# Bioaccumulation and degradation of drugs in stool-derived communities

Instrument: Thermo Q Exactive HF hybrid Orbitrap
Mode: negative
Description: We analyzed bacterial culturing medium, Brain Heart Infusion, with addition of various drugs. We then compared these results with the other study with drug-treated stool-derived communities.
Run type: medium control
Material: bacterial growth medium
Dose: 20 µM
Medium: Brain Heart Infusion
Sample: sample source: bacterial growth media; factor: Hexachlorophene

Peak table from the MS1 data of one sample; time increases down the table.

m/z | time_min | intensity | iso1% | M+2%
355.235 | 2.75 | 1.4e5 | - | -
405.199 | 2.75 | 1.3e5 | - | -
210.088 | 2.76 | 1.3e6 | - | -
209.066 | 2.76 | 1.1e6 | - | -
685.319 | 2.76 | 7.9e5 | 88 | -
341.109 | 2.76 | 4.4e5 | - | -
359.194 | 2.76 | 3.1e5 | - | -
420.235 | 2.76 | 2.4e5 | - | -
343.235 | 2.76 | 2.3e5 | - | -
455.102 | 2.76 | 2.1e5 | - | -
632.205 | 2.76 | 1.7e5 | - | -
343.126 | 2.76 | 1.7e5 | - | -
476.236 | 2.76 | 1.4e5 | - | -
746.357 | 2.77 | 4.9e5 | 47 | -
506.273 | 2.77 | 3.5e5 | - | -
583.201 | 2.77 | 2.4e5 | - | -
645.311 | 2.77 | 2.0e5 | - | -
716.349 | 2.77 | 1.9e5 | - | -
366.215 | 2.77 | 1.9e5 | - | -
506.154 | 2.77 | 1.5e5 | - | -
210.991 | 2.78 | 1.3e6 | - | -
284.137 | 2.78 | 1.1e6 | 11 | -
166.034 | 2.78 | 4.8e5 | - | -
270.121 | 2.78 | 4.3e5 | - | -
430.194 | 2.78 | 3.9e5 | - | -
251.078 | 2.78 | 3.8e5 | - | -
307.115 | 2.78 | 1.8e5 | - | -
325.017 | 2.78 | 1.8e5 | - | -
473.153 | 2.78 | 1.7e5 | - | -
452.179 | 2.78 | 1.7e5 | - | -
459.172 | 2.78 | 1.5e5 | - | -
357.105 | 2.78 | 1.4e5 | - | -
224.023 | 2.78 | 7.8e5 | - | -
407.168 | 2.78 | 4.3e5 | 23 | -
691.236 | 2.78 | 3.9e5 | - | -
385.257 | 2.78 | 3.6e5 | - | -
264.109 | 2.78 | 2.5e5 | - | -
224.077 | 2.78 | 2.1e5 | - | -
379.087 | 2.78 | 2.0e5 | - | -
517.214 | 2.79 | 1.5e6 | 23 | -
504.147 | 2.79 | 1.3e6 | 30 | -
229.083 | 2.79 | 1.3e6 | - | -
387.189 | 2.79 | 1.1e6 | - | -
428.215 | 2.79 | 7.3e5 | 23 | -
320.173 | 2.79 | 5.9e5 | - | -
263.071 | 2.79 | 5.0e5 | - | -
338.184 | 2.79 | 4.9e5 | - | -
500.237 | 2.79 | 4.5e5 | 27 | -
572.115 | 2.79 | 4.2e5 | - | -
353.183 | 2.79 | 3.9e5 | - | -
173.926 | 2.79 | 2.9e5 | - | -
474.221 | 2.79 | 2.6e5 | - | -
444.174 | 2.79 | 2.6e5 | - | -
216.051 | 2.79 | 2.5e5 | - | -
571.274 | 2.79 | 2.2e5 | - | -
339.087 | 2.79 | 1.9e5 | - | -
278.088 | 2.79 | 1.8e5 | - | -
75.525 | 2.79 | 1.7e5 | - | -
75.526 | 2.79 | 1.6e5 | - | -
431.179 | 2.80 | 7.8e5 | - | -
188.104 | 2.80 | 7.3e5 | - | -
513.232 | 2.80 | 4.2e5 | - | -
287.136 | 2.80 | 3.9e5 | - | -
295.093 | 2.80 | 3.0e5 | - | -
315.168 | 2.80 | 3.0e5 | - | -
278.125 | 2.80 | 2.4e5 | - | -
435.236 | 2.80 | 2.2e5 | - | -
231.061 | 2.80 | 1.7e5 | - | -
303.139 | 2.80 | 1.4e5 | - | -
273.121 | 2.80 | 1.3e5 | - | -
373.173 | 2.80 | 1.5e6 | 15 | -
499.253 | 2.80 | 1.4e6 | 25 | -
74.024 | 2.80 | 1.4e6 | - | -
292.167 | 2.80 | 1.4e6 | 17 | -
392.114 | 2.80 | 1.1e6 | - | -
253.131 | 2.80 | 1.1e6 | - | -
304.152 | 2.80 | 9.4e5 | - | -
290.136 | 2.80 | 8.8e5 | - | -
72.008 | 2.80 | 7.4e5 | - | -
429.199 | 2.80 | 7.0e5 | - | -
180.981 | 2.80 | 5.7e5 | - | -
191.006 | 2.80 | 5.3e5 | - | -
369.043 | 2.80 | 4.7e5 | - | -
85.028 | 2.80 | 4.2e5 | - | -
549.088 | 2.80 | 4.2e5 | - | -
105.031 | 2.80 | 3.6e5 | - | -
447.210 | 2.80 | 3.6e5 | - | -
180.077 | 2.80 | 3.3e5 | - | -
406.183 | 2.80 | 2.7e5 | - | -
303.083 | 2.80 | 2.3e5 | - | -
210.007 | 2.80 | 1.8e5 | - | -
546.242 | 2.80 | 1.6e5 | - | -
237.061 | 2.80 | 1.6e5 | - | -
808.305 | 2.80 | 1.6e5 | - | -
432.210 | 2.80 | 1.3e5 | - | -
403.149 | 2.81 | 1.4e6 | - | -
389.168 | 2.81 | 7.1e5 | - | -
238.986 | 2.81 | 5.5e5 | - | -
445.194 | 2.81 | 3.9e5 | - | -
191.002 | 2.81 | 3.9e5 | - | -
211.001 | 2.81 | 3.5e5 | - | -
325.053 | 2.81 | 2.4e5 | - | -
261.073 | 2.81 | 2.3e5 | - | -
191.029 | 2.82 | 1.0e6 | - | -
195.992 | 2.82 | 7.8e5 | - | -
111.019 | 2.82 | 6.6e5 | - | -
546.735 | 2.82 | 6.5e5 | 59 | -
586.285 | 2.82 | 5.8e5 | - | -
604.248 | 2.82 | 5.5e5 | - | -
146.542 | 2.82 | 5.3e5 | - | -
88.987 | 2.82 | 5.2e5 | - | -
145.551 | 2.82 | 5.1e5 | - | -
399.054 | 2.82 | 4.6e5 | - | -
132.043 | 2.82 | 4.3e5 | - | -
365.157 | 2.82 | 3.4e5 | - | -
345.050 | 2.82 | 3.2e5 | - | -
405.071 | 2.82 | 3.1e5 | - | -
335.146 | 2.82 | 2.9e5 | - | -
262.057 | 2.82 | 2.7e5 | - | -
132.923 | 2.82 | 2.6e5 | - | -
260.039 | 2.82 | 2.5e5 | - | -
404.187 | 2.82 | 2.3e5 | - | -
357.226 | 2.82 | 2.2e5 | - | -
247.039 | 2.82 | 1.7e5 | - | -
245.971 | 2.82 | 1.4e6 | - | -
138.984 | 2.82 | 1.4e6 | - | -
147.042 | 2.82 | 1.3e6 | - | -
87.008 | 2.82 | 1.0e6 | - | -
629.310 | 2.82 | 8.2e5 | 23 | -
246.110 | 2.82 | 7.9e5 | - | -
183.970 | 2.82 | 7.4e5 | - | -
293.099 | 2.82 | 6.5e5 | - | -
315.081 | 2.82 | 6.1e5 | - | -
205.035 | 2.82 | 5.4e5 | - | -
279.018 | 2.82 | 5.2e5 | - | -
297.086 | 2.82 | 5.0e5 | - | -
383.114 | 2.82 | 4.9e5 | - | -
182.996 | 2.82 | 4.2e5 | - | -
201.981 | 2.82 | 3.9e5 | - | -
502.216 | 2.82 | 3.7e5 | - | -
95.024 | 2.82 | 3.4e5 | - | -
419.131 | 2.82 | 3.4e5 | - | -
382.174 | 2.82 | 2.9e5 | - | -
573.254 | 2.82 | 2.6e5 | - | -
658.305 | 2.82 | 2.4e5 | - | -
364.119 | 2.82 | 2.3e5 | - | -
406.125 | 2.82 | 2.1e5 | - | -
118.469 | 2.82 | 1.4e5 | - | -
280.104 | 2.83 | 1.3e6 | - | -
220.082 | 2.83 | 1.1e6 | - | -
417.163 | 2.83 | 9.9e5 | - | -
258.109 | 2.83 | 6.8e5 | - | -
602.195 | 2.83 | 6.6e5 | - | -
253.014 | 2.83 | 5.2e5 | - | -
443.080 | 2.83 | 4.2e5 | - | -
289.068 | 2.83 | 3.4e5 | - | -
676.308 | 2.83 | 3.0e5 | - | -
94.994 | 2.83 | 2.3e5 | - | -
306.083 | 2.83 | 2.0e5 | - | -
459.137 | 2.83 | 2.0e5 | - | -
365.120 | 2.83 | 1.7e5 | - | -
311.099 | 2.83 | 1.7e5 | - | -
190.973 | 2.84 | 1.5e6 | - | -
239.077 | 2.84 | 1.4e6 | - | -
174.088 | 2.84 | 1.3e6 | - | -
456.210 | 2.84 | 7.1e5 | - | -
193.035 | 2.84 | 6.5e5 | - | -
361.102 | 2.84 | 5.2e5 | - | -
345.142 | 2.84 | 4.4e5 | - | -
85.028 | 2.84 | 3.5e5 | - | -
299.136 | 2.84 | 2.0e5 | - | -
192.073 | 2.84 | 1.7e5 | - | -
446.189 | 2.84 | 1.7e5 | - | -
393.152 | 2.84 | 9.8e5 | - | -
202.083 | 2.84 | 7.5e5 | - | -
343.210 | 2.84 | 7.0e5 | - | -
308.099 | 2.84 | 6.3e5 | - | -
337.126 | 2.84 | 4.5e5 | - | -
329.220 | 2.84 | 4.4e5 | - | -
324.168 | 2.84 | 4.1e5 | - | -
444.210 | 2.84 | 3.8e5 | - | -
711.405 | 2.84 | 2.4e5 | - | -
416.179 | 2.84 | 2.1e5 | - | -
135.029 | 2.84 | 2.0e5 | - | -
386.241 | 2.84 | 1.6e5 | - | -
318.131 | 2.85 | 1.5e6 | - | -
523.325 | 2.85 | 1.2e6 | 30 | -
171.006 | 2.85 | 9.9e5 | - | -
276.120 | 2.85 | 5.9e5 | - | -
215.032 | 2.85 | 3.2e5 | - | -
343.235 | 2.85 | 2.3e5 | - | -
313.152 | 2.85 | 2.2e5 | - | -
210.991 | 2.86 | 1.3e6 | - | -
559.199 | 2.86 | 6.1e5 | - | -
701.274 | 2.86 | 6.0e5 | - | -
511.098 | 2.86 | 5.9e5 | - | -
293.049 | 2.86 | 5.0e5 | - | -
513.123 | 2.86 | 4.4e5 | - | -
235.076 | 2.86 | 4.1e5 | - | -
385.173 | 2.86 | 4.0e5 | - | -
